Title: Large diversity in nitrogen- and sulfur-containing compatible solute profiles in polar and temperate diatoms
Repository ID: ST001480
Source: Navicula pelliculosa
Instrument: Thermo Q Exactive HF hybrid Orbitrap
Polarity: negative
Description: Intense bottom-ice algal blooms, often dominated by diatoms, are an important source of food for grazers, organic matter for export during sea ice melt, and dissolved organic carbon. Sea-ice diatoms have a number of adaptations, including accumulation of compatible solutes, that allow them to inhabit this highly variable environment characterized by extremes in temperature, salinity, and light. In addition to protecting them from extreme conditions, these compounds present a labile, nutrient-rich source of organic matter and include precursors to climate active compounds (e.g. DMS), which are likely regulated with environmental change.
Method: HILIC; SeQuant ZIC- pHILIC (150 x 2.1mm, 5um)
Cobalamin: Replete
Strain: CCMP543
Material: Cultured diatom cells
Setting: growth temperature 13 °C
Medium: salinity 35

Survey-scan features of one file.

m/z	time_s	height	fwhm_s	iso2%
148.952	1241	9.1e4	13	-
85.028	1241	8.1e4	4	-
133.051	1242	7.2e5	7	-
125.035	1242	6.9e5	4	-
189.078	1242	6.6e5	4	-
162.067	1242	6.5e5	6	-
121.040	1242	6.2e5	6	-
149.046	1242	6.1e5	6	-
166.061	1242	5.9e5	5	-
152.046	1242	5.2e5	6	-
177.078	1242	5.0e5	6	-
161.046	1242	4.9e5	5	-
164.046	1242	4.7e5	6	-
111.019	1242	4.3e5	11	-
146.072	1242	3.9e5	20	-
94.004	1242	3.7e5	7	-
133.040	1242	3.0e5	16	-
228.089	1242	3.0e5	7	-
138.030	1242	3.0e5	19	-
139.050	1242	2.9e5	18	-
147.030	1242	2.7e5	10	-
184.062	1242	2.7e5	18	-
201.078	1242	2.4e5	46	-
134.071	1242	2.2e5	27	-
183.067	1242	2.1e5	5	-
110.024	1242	2.1e5	21	-
135.030	1242	2.0e5	8	-
133.059	1242	1.8e5	68	-
160.062	1242	1.7e5	14	-
135.067	1242	1.7e5	8	-
196.062	1242	1.6e5	11	-
169.051	1242	1.6e5	18	-
142.040	1242	1.6e5	8	-
203.057	1242	1.5e5	8	-
151.062	1242	1.5e5	15	-
177.041	1242	1.2e5	15	-
213.088	1242	8.9e4	9	-
190.918	1243	2.2e5	104	-
159.030	1243	1.4e5	6	-
388.835	1243	1.4e5	8	-
273.885	1243	1.0e5	8	-
154.061	1244	1.5e5	7	-
252.893	1245	2.8e5	71	-
322.863	1245	1.8e5	27	-
60.957	1246	3.3e5	40	-
143.107	1246	1.3e5	21	-
264.899	1246	1.3e5	16	-
60.967	1247	2.2e5	12	-
232.896	1247	1.9e5	26	-
166.054	1247	1.7e5	53	-
60.979	1249	2.4e5	12	-
99.008	1249	1.1e5	10	-
198.078	1250	3.5e5	7	-
173.083	1250	2.8e5	8	-
205.073	1250	2.0e5	10	-
165.078	1250	1.3e5	21	-
174.078	1250	1.3e5	11	-
89.023	1250	1.2e5	19	-
61.005	1251	3.0e5	11	-
91.021	1251	1.4e5	9	-
149.035	1251	1.2e5	11	-
60.979	1252	3.2e5	22	-
80.011	1253	1.4e5	19	-
278.882	1253	1.2e5	10	-
119.060	1253	1.0e5	7	-
76.003	1254	2.7e5	7	-
174.067	1254	2.1e5	9	-
184.062	1254	1.9e5	12	-
179.057	1254	1.8e5	7	-
100.003	1254	1.4e5	10	-
232.084	1254	1.4e5	7	-
161.082	1254	1.3e5	8	-
147.030	1254	1.3e5	6	-
92.032	1254	1.2e5	13	-
158.035	1254	1.1e5	10	-
112.998	1254	1.0e5	14	-
138.019	1254	8.9e4	20	-
166.957	1256	1.5e5	23	-
94.992	1256	1.4e5	14	-
74.993	1256	1.3e5	12	-
108.039	1256	9.5e4	12	-
60.869	1257	5.3e5	5	-
346.846	1257	1.0e5	10	-
178.062	1259	2.4e5	32	-
61.009	1259	2.0e5	8	-
80.964	1259	7.0e5	18	-
61.027	1259	2.8e5	11	-
285.879	1259	2.6e5	35	-
87.044	1259	1.5e5	8	-
302.866	1259	1.5e5	29	-
335.852	1260	1.2e5	6	-
171.012	1262	1.3e5	7	-
88.003	1262	1.3e5	15	-
73.028	1262	1.1e5	5	-
262.908	1262	5.0e5	104	-
428.827	1262	1.7e5	27	-
91.021	1262	1.6e5	31	-
410.825	1262	1.0e5	12	-
61.017	1264	2.5e5	23	-
255.901	1264	2.5e5	37	-
60.967	1264	1.6e5	17	-
115.075	1264	1.5e5	43	-
171.067	1265	6.0e5	11	-
176.046	1265	1.9e5	12	-
191.093	1265	1.8e5	17	-
172.957	1265	1.3e5	26	-
113.023	1265	9.4e4	11	-
150.066	1266	6.5e5	17	-
133.051	1266	6.4e5	9	-
90.009	1266	5.4e5	10	-
162.067	1266	5.0e5	8	-
147.067	1266	4.4e5	26	-
172.062	1266	3.2e5	4	-
144.056	1266	2.9e5	19	-
173.083	1266	2.6e5	15	-
84.019	1266	1.9e5	14	-
174.078	1266	1.9e5	9	-
184.062	1266	1.8e5	16	-
203.093	1266	1.8e5	5	-
108.056	1266	1.7e5	21	-
183.067	1266	1.5e5	5	-
204.089	1266	1.5e5	15	-
305.875	1267	2.2e5	21	-
76.987	1267	1.6e5	10	-
100.003	1267	1.4e5	18	-
154.061	1267	1.3e5	9	-
243.100	1267	1.2e5	14	-
141.030	1267	1.2e5	9	-
186.078	1269	3.8e5	11	-
149.054	1269	8.5e4	7	-
157.051	1270	7.3e5	8	-
159.067	1270	6.9e5	8	-
175.062	1270	6.5e5	11	-
123.055	1270	5.7e5	12	-
119.024	1270	4.2e5	8	-
189.078	1270	4.1e5	9	-
161.046	1270	3.4e5	11	-
60.957	1270	3.1e5	17	-
216.089	1270	2.9e5	14	-
198.078	1270	2.7e5	13	-
228.089	1270	2.6e5	21	-
210.078	1270	2.0e5	25	-
196.063	1270	1.8e5	14	-
226.073	1270	1.7e5	6	-
142.040	1270	1.6e5	19	-
164.082	1270	1.6e5	11	-
203.057	1270	1.5e5	17	-
151.062	1270	1.5e5	8	-
169.051	1270	1.3e5	11	-
200.094	1270	1.3e5	6	-
138.019	1270	1.2e5	11	-
147.056	1270	1.0e5	9	-
94.992	1271	1.6e5	29	-
171.011	1271	1.2e5	12	-
338.861	1272	2.1e5	32	-
302.866	1272	1.5e5	6	-
278.881	1272	1.1e5	7	-
61.027	1273	2.7e5	7	-
235.904	1274	2.8e5	23	-
92.049	1274	2.1e5	33	-
349.856	1274	1.0e5	14	-
117.018	1275	1.4e5	34	-
224.906	1276	2.0e5	71	-
166.957	1277	1.9e5	14	-
80.011	1278	1.9e5	20	-
329.206	1278	1.8e5	56	-
102.055	1278	1.2e5	12	-
73.028	1278	1.1e5	7	-
225.089	1279	1.4e5	21	-
183.067	1279	1.3e5	8	-
107.037	1280	1.6e5	14	-
154.061	1280	1.2e5	9	-
60.869	1281	5.7e5	7	-
100.985	1281	3.9e5	121	-
330.872	1281	1.4e5	7	-
273.885	1281	1.2e5	10	-
122.024	1281	9.9e4	12	-
285.879	1282	2.5e5	12	-
214.080	1282	2.3e5	35	-
196.935	1282	2.2e5	63	-
85.028	1282	1.2e5	13	-
148.952	1282	1.0e5	5	-
111.055	1282	3.8e5	31	-
60.979	1282	2.2e5	22	-
101.060	1282	1.8e5	64	-
113.023	1282	9.7e4	8	-
308.883	1283	2.4e5	13	-
227.498	1283	1.8e5	19	-
310.878	1283	1.7e5	11	-
388.834	1283	1.6e5	36	-
112.985	1284	1.7e5	37	-
119.060	1284	1.3e5	9	-
294.904	1285	1.9e5	26	-
61.005	1285	1.9e5	7	-
87.044	1285	1.3e5	14	-
278.882	1285	1.2e5	9	-
328.880	1286	4.1e5	51	-
61.027	1286	2.8e5	11	-
72.992	1286	2.2e5	12	-
134.071	1286	2.0e5	29	-
